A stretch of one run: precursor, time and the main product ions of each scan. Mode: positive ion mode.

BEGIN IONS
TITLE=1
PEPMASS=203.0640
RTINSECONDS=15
144.0781 100
160.0069 81
193.0840 71
145.0061 67
186.0284 67
115.0475 66
162.0348 64
165.0278 61
145.0856 59
150.9205 56
199.9696 54
187.0913 53
130.8990 50
131.8663 47
201.0603 47
185.0227 39
166.0521 26
164.0067 14
END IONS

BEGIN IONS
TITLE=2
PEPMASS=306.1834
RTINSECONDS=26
219.1331 100
175.0718 66
136.0370 37
184.1458 36
288.1586 36
230.1045 36
183.1048 30
220.1409 29
212.9936 27
245.0848 27
157.0568 26
174.1420 26
120.0797 25
304.1789 25
105.0646 24
132.1013 23
228.9709 23
147.0763 22
270.1490 22
304.1511 20
242.1433 20
112.0199 19
247.0516 19
186.0573 18
268.0759 18
258.0603 17
160.1231 16
201.1290 15
229.0883 14
227.0056 13
233.1303 13
173.2240 10
END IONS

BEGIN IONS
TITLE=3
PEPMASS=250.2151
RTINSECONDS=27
130.0303 100
229.1666 98
165.1661 89
158.1398 85
191.1160 85
232.1862 80
232.0794 79
200.9823 74
120.0972 72
192.0939 72
235.1279 72
118.0861 71
148.0841 71
223.1009 69
158.9643 67
231.1049 66
98.0935 62
139.0455 62
233.0695 62
191.0087 61
234.0580 61
163.0374 59
185.0895 59
146.9915 57
248.1288 54
188.1016 48
239.2441 48
123.0639 10
END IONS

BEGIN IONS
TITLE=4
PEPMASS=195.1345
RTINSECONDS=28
193.1601 100
123.0441 98
177.0031 98
177.1090 95
174.9886 91
179.0237 86
133.0890 75
140.9244 75
END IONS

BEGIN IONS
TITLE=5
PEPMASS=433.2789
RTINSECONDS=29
228.1185 100
134.0411 17
142.0179 16
220.1406 15
226.0731 15
343.0442 15
342.0607 14
182.0585 14
229.1237 13
227.0923 12
229.0971 12
390.2061 12
106.0479 12
344.1103 12
411.1220 12
374.0544 10
227.0714 10
351.2386 10
360.0544 9
179.0022 9
431.1942 8
230.1254 7
293.1628 7
192.9746 6
256.9710 5
189.0880 5
415.2969 5
END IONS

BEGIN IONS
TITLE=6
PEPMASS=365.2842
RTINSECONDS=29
218.1733 100
160.1305 83
205.1167 53
240.0510 51
304.2202 46
191.0497 45
142.1201 43
232.1432 40
221.0925 39
124.1103 38
120.0774 37
146.1168 37
272.0821 36
310.1498 32
181.0717 31
201.9905 31
204.1743 30
274.1112 30
166.0880 28
247.1045 20
289.0238 17
302.0892 16
349.1977 11
END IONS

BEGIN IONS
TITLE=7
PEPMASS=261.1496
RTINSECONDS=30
197.1280 100
243.1477 39
130.0869 38
244.1694 38
223.0409 36
138.0240 35
197.7729 34
204.0918 33
174.0683 33
168.9755 31
259.1135 31
200.1619 30
200.0915 29
242.1522 27
102.9718 25
144.0696 24
76.0398 22
227.7496 22
159.0946 22
239.2407 20
215.0590 14
164.8080 9
END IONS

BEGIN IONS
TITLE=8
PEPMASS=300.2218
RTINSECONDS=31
166.0886 100
283.1742 77
292.1346 52
112.0261 50
151.8885 43
240.2468 43
195.1398 41
112.0703 37
149.0932 36
209.9878 36
171.9845 35
205.1052 34
243.0078 34
142.0985 33
184.1429 32
117.0889 30
203.0497 30
127.1102 29
160.1330 28
220.0255 27
152.0676 24
298.2001 24
154.0867 22
104.0673 20
210.9579 20
286.1483 19
187.0535 17
121.0805 14
284.1756 12
END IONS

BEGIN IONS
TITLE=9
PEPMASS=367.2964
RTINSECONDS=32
218.1764 100
365.2596 64
232.1499 42
160.1321 41
365.1351 36
174.1735 34
367.2999 31
294.7908 29
116.1049 26
219.1793 24
228.1134 24
117.0934 22
365.0986 21
140.1459 20
276.9227 20
321.0924 18
350.7394 17
179.9836 9
303.1143 8
END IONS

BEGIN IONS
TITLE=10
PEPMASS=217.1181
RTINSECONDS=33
174.9966 100
100.0367 92
157.0830 74
177.0296 73
103.0326 69
199.0908 66
215.0919 66
202.1068 65
189.8608 63
200.7764 61
174.8281 60
156.0795 52
182.0642 50
161.0538 47
215.0097 42
172.0656 39
END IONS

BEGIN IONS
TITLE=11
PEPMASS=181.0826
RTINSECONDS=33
106.0665 100
141.9564 95
110.0696 92
138.0629 83
108.0805 80
159.0848 78
136.0765 75
123.0927 73
163.0620 68
151.9648 61
165.0599 61
165.0920 58
105.0238 54
END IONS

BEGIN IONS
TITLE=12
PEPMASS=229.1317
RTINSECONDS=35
116.0684 100
184.1106 75
185.1273 67
202.0586 67
151.0394 64
118.1012 59
192.0304 59
181.0558 54
170.0509 46
139.9975 43
212.1709 42
121.0849 41
126.9443 41
223.9545 39
227.0985 38
186.1387 35
183.1182 34
113.9661 32
201.0020 30
226.9936 22
END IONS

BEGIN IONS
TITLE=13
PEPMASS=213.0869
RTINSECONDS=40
195.1177 100
196.1225 58
112.0262 53
76.9642 51
197.0098 50
198.1371 48
124.0461 47
125.9831 44
154.0275 44
127.1439 43
145.0484 42
170.9735 42
152.0725 41
198.0475 36
135.1564 35
195.9581 30
166.9870 27
171.0542 19
184.9866 19
194.9593 17
166.0599 14
END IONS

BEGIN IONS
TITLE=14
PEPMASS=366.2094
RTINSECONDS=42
232.1529 100
364.2644 100
215.0826 96
293.2108 96
297.8191 96
273.9962 94
198.0980 90
218.1787 84
363.3439 84
160.1307 82
265.2097 78
298.9776 76
347.2521 76
142.1177 73
141.9161 71
251.0938 69
273.9172 67
302.2175 63
321.1174 57
131.0626 55
302.8995 47
299.8557 29
136.0301 10
334.2443 10
END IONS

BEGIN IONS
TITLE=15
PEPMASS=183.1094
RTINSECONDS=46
141.9564 100
138.1225 72
181.0697 72
164.0300 70
128.9931 68
126.0915 64
142.0656 62
173.0825 62
166.0549 60
135.1171 57
141.9185 56
136.0742 54
136.0464 53
145.9271 49
130.0505 47
156.0695 46
162.8698 46
137.0627 43
159.9017 43
181.1692 42
140.9623 39
161.0841 39
175.1862 39
152.1219 38
113.9619 33
164.1116 33
123.0375 27
148.0358 10
END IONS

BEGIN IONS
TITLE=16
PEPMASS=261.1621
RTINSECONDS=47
132.1029 100
247.9753 82
245.1098 78
259.1205 72
195.0427 70
134.0159 68
215.0476 62
224.0588 62
243.1260 62
180.9943 59
242.9678 58
244.1200 55
204.0836 54
130.9988 53
227.1556 53
166.9819 50
218.9702 50
224.9504 50
229.9627 47
220.0937 43
167.9838 42
199.0908 42
223.0471 42
258.7738 41
235.0089 38
168.9705 37
242.1216 33
250.8384 30
131.1082 18
171.1193 16
END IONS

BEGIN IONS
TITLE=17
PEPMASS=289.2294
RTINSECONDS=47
160.1334 100
133.0661 65
154.0646 64
171.0412 58
157.8672 57
221.0779 57
112.0262 55
168.0070 51
170.1315 51
232.1226 51
166.9716 49
149.0034 46
241.9482 46
273.2268 45
102.0913 44
131.9870 44
217.0719 42
273.2029 42
287.1528 39
287.1933 38
114.0894 37
161.0588 37
230.1831 24
273.0385 21
157.8872 17
232.0528 11
132.0624 10
END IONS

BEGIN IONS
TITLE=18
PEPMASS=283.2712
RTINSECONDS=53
265.1356 100
131.0195 81
168.1750 81
224.0979 81
166.0807 79
281.1117 78
141.1232 76
143.1208 74
191.0668 72
202.0024 66
221.1286 66
167.1468 65
217.0869 65
281.0650 65
125.0591 63
154.9802 63
235.9896 63
133.0938 60
213.1813 60
193.9980 56
263.0689 54
269.2115 54
125.1326 52
239.0198 52
220.9924 47
263.1690 46
221.0250 44
226.0714 40
240.2799 25
END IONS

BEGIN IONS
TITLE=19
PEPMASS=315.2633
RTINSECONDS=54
155.0645 100
295.1968 90
223.9967 80
257.2622 69
205.1515 66
255.1248 66
257.1027 64
301.7548 61
142.9400 59
226.9941 59
239.0415 59
144.0773 56
228.0237 56
168.1441 54
216.1205 48
221.0350 46
137.0932 43
145.0032 18
105.0464 16
END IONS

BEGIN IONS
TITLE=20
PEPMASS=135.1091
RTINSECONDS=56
98.0956 100
133.0731 89
117.0720 62
124.0175 60
114.0215 59
129.1105 59
91.0520 56
116.0686 48
124.0862 18
108.0517 13
END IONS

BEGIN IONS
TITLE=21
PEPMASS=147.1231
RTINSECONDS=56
129.1135 100
120.1092 34
147.1245 33
91.0881 33
97.0772 30
109.0980 30
130.0860 28
137.0535 27
138.1177 27
128.9502 24
142.1179 20
111.1007 12
77.8889 8
END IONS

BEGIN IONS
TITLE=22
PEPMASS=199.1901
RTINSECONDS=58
181.0854 100
112.0305 90
154.1660 70
167.0720 63
160.0578 61
172.0370 61
197.1022 61
153.0905 52
158.9017 52
182.9730 52
180.9810 51
140.0047 48
179.9917 47
183.1480 47
197.0798 44
125.9932 39
160.9579 37
172.1963 35
137.0580 30
128.0207 23
152.8124 18
122.9095 15
144.9718 14
END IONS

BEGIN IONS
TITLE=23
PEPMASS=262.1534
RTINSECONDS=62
144.0792 100
179.0715 80
217.0336 70
220.0786 70
195.1287 68
198.1118 67
242.1524 65
169.9626 64
175.0254 61
205.0935 61
221.0285 54
155.0269 52
224.0527 52
164.1190 51
130.9965 49
196.8533 49
245.0971 49
116.9555 48
223.0439 41
247.2329 13
END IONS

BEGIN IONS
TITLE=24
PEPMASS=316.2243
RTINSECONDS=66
116.0770 100
306.0110 76
102.0873 69
132.0671 68
125.8905 60
296.1901 60
191.1656 54
316.2226 54
223.0442 53
259.0204 46
282.1534 44
228.9620 36
END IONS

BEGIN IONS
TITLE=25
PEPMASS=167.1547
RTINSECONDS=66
151.0927 100
149.9451 49
146.0617 48
149.9659 40
128.9818 38
151.0707 32
146.9603 19
120.9427 11
154.8636 9
END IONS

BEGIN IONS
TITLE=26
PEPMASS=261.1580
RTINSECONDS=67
259.3056 100
198.1102 94
97.0242 84
173.0696 78
174.0396 73
176.0566 72
114.0533 67
132.1020 67
191.0335 67
166.9794 63
168.9732 61
158.9568 60
174.9887 60
215.0535 58
243.0640 58
133.1028 52
189.9321 52
259.1069 52
244.1103 43
169.0482 42
205.0177 40
171.1142 31
218.1259 25
223.0442 12
END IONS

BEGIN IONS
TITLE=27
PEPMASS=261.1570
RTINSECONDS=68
244.1170 100
215.1440 69
130.0513 67
131.9024 65
198.1041 56
223.0438 55
133.0982 51
203.0529 51
129.0631 50
215.7750 48
149.0132 47
184.9867 47
214.1177 46
130.0825 45
186.9189 45
130.9966 40
132.1006 40
167.1054 39
142.0466 38
207.1313 38
227.1227 38
245.1223 36
259.1133 35
193.0053 34
199.0628 34
133.0799 32
230.9416 31
221.0898 30
199.1133 27
229.8451 26
215.2433 24
222.0526 6
END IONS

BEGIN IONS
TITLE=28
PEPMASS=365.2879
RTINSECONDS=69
307.1225 100
160.1333 96
324.1954 92
274.1083 85
349.2093 77
320.0093 72
246.9547 70
326.0793 70
296.0222 68
147.0567 64
151.0975 64
147.1098 59
110.0153 57
232.1590 57
177.1064 51
170.1783 47
278.0466 45
247.1017 43
206.1729 38
363.2985 30
END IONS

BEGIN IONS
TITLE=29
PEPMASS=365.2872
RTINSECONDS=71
232.1541 100
305.9449 97
163.1061 91
183.1049 77
273.0814 76
233.0757 73
304.2207 71
352.6654 71
164.9182 68
331.1336 61
234.1555 58
363.1848 56
244.9884 52
190.0117 42
243.9211 41
305.0196 41
243.0858 32
363.2455 29
END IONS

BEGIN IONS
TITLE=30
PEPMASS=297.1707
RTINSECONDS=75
257.2436 100
182.0805 43
238.0885 43
209.0867 40
294.2460 39
180.9999 37
258.2526 37
123.0222 35
183.0782 34
230.1261 34
193.1521 33
237.2141 32
268.1741 32
235.9835 30
239.2445 30
237.1160 27
295.2493 27
169.8982 24
215.0246 24
176.9981 21
235.0977 15
END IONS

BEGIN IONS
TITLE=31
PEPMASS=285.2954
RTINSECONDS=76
239.0209 100
150.9852 56
177.1172 54
198.0590 48
242.0724 48
226.9430 44
111.0406 42
141.1586 42
248.2483 41
204.0611 40
218.9763 40
244.9979 39
228.9651 38
283.1492 38
283.1783 37
192.9778 36
183.1832 35
220.0703 33
283.1205 32
178.9574 27
283.2528 26
258.2781 17
192.0087 12
227.2069 11
END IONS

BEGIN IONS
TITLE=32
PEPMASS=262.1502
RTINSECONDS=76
139.0410 100
170.1086 87
246.9956 85
244.1124 75
151.1148 67
250.1521 66
158.9921 64
221.0368 62
175.9722 61
214.1441 61
127.0050 57
243.2132 57
189.0720 56
219.0735 54
243.1325 51
225.0402 46
245.0696 41
213.9316 39
135.1404 8
END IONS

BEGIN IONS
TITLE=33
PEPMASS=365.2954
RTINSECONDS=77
131.0057 100
265.0672 78
142.1272 75
161.1346 69
319.1306 69
363.2492 69
277.0983 68
304.2797 68
131.0627 63
303.0866 59
306.2686 59
321.8669 59
275.9897 42
305.0126 37
275.1010 30
END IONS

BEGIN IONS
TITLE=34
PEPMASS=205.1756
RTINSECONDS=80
188.0692 100
194.1297 56
171.0181 53
126.1230 51
132.9768 51
146.0403 50
203.0844 50
203.0532 49
115.0345 47
170.1162 47
203.1837 46
197.1639 45
199.1867 45
133.0342 43
113.0546 42
184.9762 42
154.9505 41
184.9356 40
188.0173 40
188.0965 39
155.0000 38
189.0694 37
128.0749 36
167.1057 35
117.9285 32
203.0249 15
189.1515 10
129.9511 8
END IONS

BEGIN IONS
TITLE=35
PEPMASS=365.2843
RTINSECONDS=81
160.1352 100
227.0840 74
320.1522 52
232.1499 51
200.1624 48
303.9573 48
241.2186 45
102.0010 43
363.2573 43
191.0338 42
271.1218 40
308.9637 33
END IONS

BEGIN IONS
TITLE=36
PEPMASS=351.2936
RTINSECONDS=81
160.1335 100
176.9981 27
349.2284 25
198.2300 23
277.0689 23
305.0269 21
139.9765 20
293.1193 18
291.1498 18
162.0608 17
314.9956 17
337.0157 17
192.0308 15
288.1354 14
218.1673 6
END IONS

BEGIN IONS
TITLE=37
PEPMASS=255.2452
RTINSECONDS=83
239.1464 100
112.0289 59
173.1325 57
138.8720 53
142.9375 49
179.1145 48
206.0388 43
195.0639 42
230.0263 41
134.1059 40
194.9818 40
253.1481 40
237.1772 39
232.0682 38
237.2293 38
100.9905 36
253.1199 32
196.1339 31
196.9877 30
241.7380 27
241.8494 24
END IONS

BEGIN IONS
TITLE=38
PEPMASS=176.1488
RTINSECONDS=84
159.0047 100
130.1262 98
115.0374 87
114.0895 83
174.1134 81
130.9979 80
116.9795 76
141.0901 72
133.0846 70
156.0996 67
124.0042 63
158.1176 61
158.9621 41
159.0750 37
171.0675 11
END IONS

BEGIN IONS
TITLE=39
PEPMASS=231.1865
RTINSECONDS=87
229.0805 100
155.8831 62
158.0848 59
185.1870 56
229.2179 50
103.0507 49
229.1496 49
94.9806 46
161.9592 46
190.9619 45
185.0489 42
142.0441 41
182.9729 39
151.0339 36
186.9461 35
90.9588 32
129.0880 31
189.9595 30
209.0574 29
141.8402 28
107.0032 23
142.0773 22
112.9951 14
229.0100 11
END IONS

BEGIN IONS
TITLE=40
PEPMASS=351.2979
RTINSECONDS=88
151.0242 100
166.1190 94
295.1909 84
296.1970 84
289.0074 83
149.0118 75
259.0365 75
293.2179 71
332.1484 71
295.1567 60
335.0964 60
315.2673 59
243.9989 57
121.0960 54
333.2919 54
233.0484 52
335.1766 51
341.2521 49
244.9012 43
307.0703 32
250.1362 30
END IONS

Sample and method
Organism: Homo sapiens
Mass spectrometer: maXis
This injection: extract: ethanol-water (1:1); clinical group: healthy; material: skin swab; method: electrospray ionization (positive), C18 reverse phase, maXis Impact
Dataset: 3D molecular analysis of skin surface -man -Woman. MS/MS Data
